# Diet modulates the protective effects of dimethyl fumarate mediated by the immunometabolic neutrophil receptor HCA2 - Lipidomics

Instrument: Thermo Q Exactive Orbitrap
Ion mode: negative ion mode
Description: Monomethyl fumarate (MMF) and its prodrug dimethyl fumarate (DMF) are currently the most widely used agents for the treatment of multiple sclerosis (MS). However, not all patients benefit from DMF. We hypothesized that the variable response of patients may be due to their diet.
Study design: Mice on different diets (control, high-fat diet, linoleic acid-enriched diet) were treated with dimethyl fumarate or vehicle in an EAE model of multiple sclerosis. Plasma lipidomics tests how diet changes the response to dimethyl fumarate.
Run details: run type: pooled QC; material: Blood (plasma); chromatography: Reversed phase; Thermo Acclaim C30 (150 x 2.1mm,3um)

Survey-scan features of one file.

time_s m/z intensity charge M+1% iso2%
979 378.1549 6.5e4 1 30 -
979 782.8357 5.7e4 - - -
979 605.8900 5.5e4 - - -
979 598.8555 5.1e4 - - -
979 537.9020 4.6e4 - - -
979 850.8225 4.4e4 - - -
979 698.8758 4.0e4 - - -
979 728.8618 3.9e4 - - -
979 734.8308 3.8e4 - - -
979 918.8108 3.7e4 - - -
979 630.8880 3.6e4 - - -
979 680.8596 3.6e4 - - -
979 673.8783 3.6e4 - - -
981 922.6954 2.3e5 1 62 12
981 820.6491 1.1e5 1 51 -
981 429.1516 3.9e4 - - -
981 660.8746 3.7e4 - - -
984 785.6287 6.7e4 - - -
984 990.6811 4.3e4 1 71 -
984 996.7489 4.1e4 - - -
984 778.5807 3.7e4 - - -
987 806.6103 5.7e5 1 57 -
987 874.5993 1.3e5 1 52 -
987 723.5971 1.2e5 1 56 -
987 942.5876 6.5e4 1 57 -
987 791.5838 5.9e4 1 48 -
987 1010.5752 5.5e4 - - -
987 1086.7326 5.4e4 1 54 -
988 846.6614 4.4e5 - - -
988 732.5947 1.8e5 1 44 -
988 1018.7459 1.3e5 1 55 85
988 678.6429 8.2e4 1 62 -
988 724.6484 7.4e4 1 57 -
988 972.7401 6.4e4 1 50 -
988 848.6659 6.3e4 - - -
988 352.8546 5.5e4 - - -
988 514.8018 4.6e4 - - -
988 800.5838 4.2e4 - - -
988 683.6424 4.1e4 - - -
988 469.7829 3.5e4 - - -
990 791.5392 4.0e5 1 59 19
990 781.5104 3.0e5 1 57 41
990 736.6484 2.8e5 1 50 16
990 885.7093 2.6e5 1 59 -
990 808.5216 2.5e5 1 48 106
990 706.6375 2.1e5 1 43 -
990 940.7998 1.9e5 1 73 20
990 774.5285 1.5e5 1 46 -
990 812.5156 9.0e4 1 54 -
990 728.5395 6.5e4 - - -
990 805.5532 5.4e4 - - -
990 390.3749 5.0e4 - - -
990 970.6167 4.5e4 - - -
990 771.4816 4.3e4 - - -
990 1010.8439 4.2e4 - - -
990 786.6355 4.0e4 - - -
992 826.5971 3.9e5 1 49 -
992 894.5850 1.9e5 1 51 -
992 962.5722 1.6e5 1 50 -
992 900.6704 1.3e5 1 57 -
992 774.5601 1.3e5 1 44 79
992 1163.7538 1.0e5 1 56 30
992 1340.2433 9.4e4 - - -
992 729.5461 9.3e4 1 49 -
992 1098.5482 9.2e4 1 48 -
992 902.6301 8.7e4 1 58 -
992 1166.5333 7.5e4 1 56 -
992 1330.2144 7.1e4 1 102 89
992 953.6982 7.1e4 1 57 -
992 1234.5211 5.7e4 - - -
992 769.6488 5.5e4 - - -
992 1302.5101 5.2e4 - - -
992 868.6459 5.0e4 - - -
992 666.8432 4.9e4 - - -
992 654.6063 4.1e4 - - -
992 1122.7709 4.0e4 - - -
992 1008.6632 3.9e4 - - -
992 1370.4960 3.8e4 - - -
994 826.6796 4.2e5 1 62 -
994 872.6842 3.8e5 - - -
994 1030.5597 1.3e5 1 52 -
994 848.6995 1.2e5 - - -
994 940.6725 1.0e5 - - -
994 1185.7340 3.6e4 1 60 -
994 748.8466 3.6e4 - - -
996 896.6771 3.9e5 1 57 -
996 964.6632 8.1e4 - - -
996 966.6770 4.1e4 - - -
996 1032.6520 4.0e4 1 88 -
996 497.1397 4.0e4 - - -
999 688.6026 5.9e5 1 43 32
999 715.6224 3.0e5 - - -
999 898.6907 2.1e5 1 55 -
999 914.6891 1.3e5 1 82 -
1003 765.5218 5.1e5 1 53 -
1003 810.6364 3.9e5 1 28 -
1003 710.6318 3.3e5 - - -
1003 782.6076 2.8e5 1 48 -
1003 914.7817 2.6e5 1 62 -
1003 876.6110 1.9e5 1 46 -
1003 755.4936 1.8e5 1 54 -
1003 1417.6074 1.4e5 - - -
1003 680.6191 1.2e5 - - -
1003 784.5017 1.2e5 - - -
1003 742.6581 1.2e5 - - -
1003 1039.6940 1.2e5 - - -
1003 748.5427 1.2e5 - - -
1003 882.7052 1.1e5 - - -
1003 867.6577 1.1e5 - - -
1003 394.8907 1.1e5 - - -
1003 944.5964 8.8e4 - - -
1003 962.6876 7.9e4 - - -
1003 1163.5781 7.5e4 - - -
1003 712.6433 7.4e4 - - -
1003 1488.5664 5.3e4 - - -
1003 998.7550 5.0e4 - - -
1003 828.5742 4.5e4 - - -
1006 1674.3829 8.3e5 1 103 61
1006 1267.6147 8.2e5 1 72 20
1006 1742.3690 6.7e5 1 121 60
1006 1810.3566 6.6e5 1 102 59
1006 1335.6025 5.9e5 1 61 26
1006 1878.3417 4.9e5 1 106 68
1006 873.7094 4.9e5 1 64 19
1006 1005.6219 4.3e5 1 60 27
1006 917.6506 4.0e5 1 52 36
1006 1946.3279 3.9e5 1 110 78
1006 941.6969 3.8e5 1 66 19
1006 2014.3167 3.4e5 1 114 71
1006 1141.5973 3.3e5 1 49 31
1006 1009.6818 3.2e5 1 50 -
1006 1073.6087 3.1e5 1 54 30
1006 985.6392 3.1e5 1 48 43
1006 1077.6708 3.1e5 1 64 14
1006 1053.6262 3.0e5 1 50 44
1006 1471.5786 3.0e5 1 67 26
1006 1145.6580 2.8e5 1 49 18
1006 1213.6461 2.6e5 1 59 -
1006 850.6667 2.6e5 1 77 28
1006 2082.3018 2.6e5 1 115 67
1006 876.6803 2.3e5 1 63 -
1006 1121.6121 2.3e5 1 63 34
1006 1209.5827 2.1e5 1 59 -
1006 2150.2897 2.1e5 1 115 71
1006 1281.6316 2.1e5 1 73 -
1006 1012.6572 2.0e5 1 42 -
1006 745.6123 2.0e5 - - -
1006 1539.5673 1.9e5 1 58 28
1006 1019.6373 1.8e5 1 44 -
1006 1257.5861 1.8e5 1 53 58
1006 1189.6000 1.8e5 1 68 45
1006 2219.2772 1.7e5 1 71 -
1006 686.4262 1.7e5 1 37 -
1006 1277.5687 1.6e5 1 58 -
1006 903.7209 1.6e5 1 66 -
1006 1027.6033 1.5e5 1 47 -
1006 1216.6169 1.5e5 - - -
1006 862.6575 1.4e5 1 73 -
1006 1148.6274 1.4e5 1 59 -
1006 1485.5951 1.4e5 1 50 -
1006 1284.6031 1.2e5 1 57 -
1006 1345.5561 1.1e5 1 71 -
1006 989.6492 1.1e5 - - -
1006 1004.6191 9.8e4 - - -
1006 1155.6122 9.7e4 - - -
1006 959.6151 9.6e4 - - -
1006 2097.3206 9.5e4 - - -
1006 2286.2628 9.3e4 1 132 -
1006 1107.6802 9.2e4 - - -
1006 1553.5836 8.5e4 1 74 -
1006 1413.5466 8.5e4 1 80 -
1006 2165.3021 8.2e4 - - -
1006 2028.3224 7.7e4 - - -
1006 1175.6659 7.6e4 - - -
1006 1352.5932 7.5e4 1 85 -
1006 1125.6228 7.0e4 - - -
1006 1121.7662 6.9e4 - - -
1006 1072.6068 6.9e4 - - -
1006 650.6091 6.5e4 - - -
1006 1621.5674 6.4e4 - - -
1006 1938.3027 6.2e4 - - -
1006 1481.5339 6.1e4 - - -
1006 1495.5500 5.3e4 - - -
1006 1359.5717 5.2e4 - - -
1006 1175.8574 4.9e4 - - -
1006 958.7295 3.9e4 - - -
1008 1403.5903 3.9e5 1 76 24
1008 708.6517 2.8e5 1 48 -
1008 1349.6201 1.9e5 1 61 -
1008 1080.6420 1.8e5 1 68 -
1008 658.3935 1.5e5 1 40 -
1008 944.6689 1.4e5 1 74 -
1008 1189.7653 1.3e5 1 75 -
1008 676.3956 1.3e5 - - -
1008 754.6559 1.3e5 1 70 -
1008 1393.5642 1.2e5 1 62 49
1008 1325.5740 1.1e5 1 64 66
1008 714.4559 9.2e4 - - -
1008 971.7065 7.6e4 - - -
1008 1193.6112 7.3e4 1 55 -
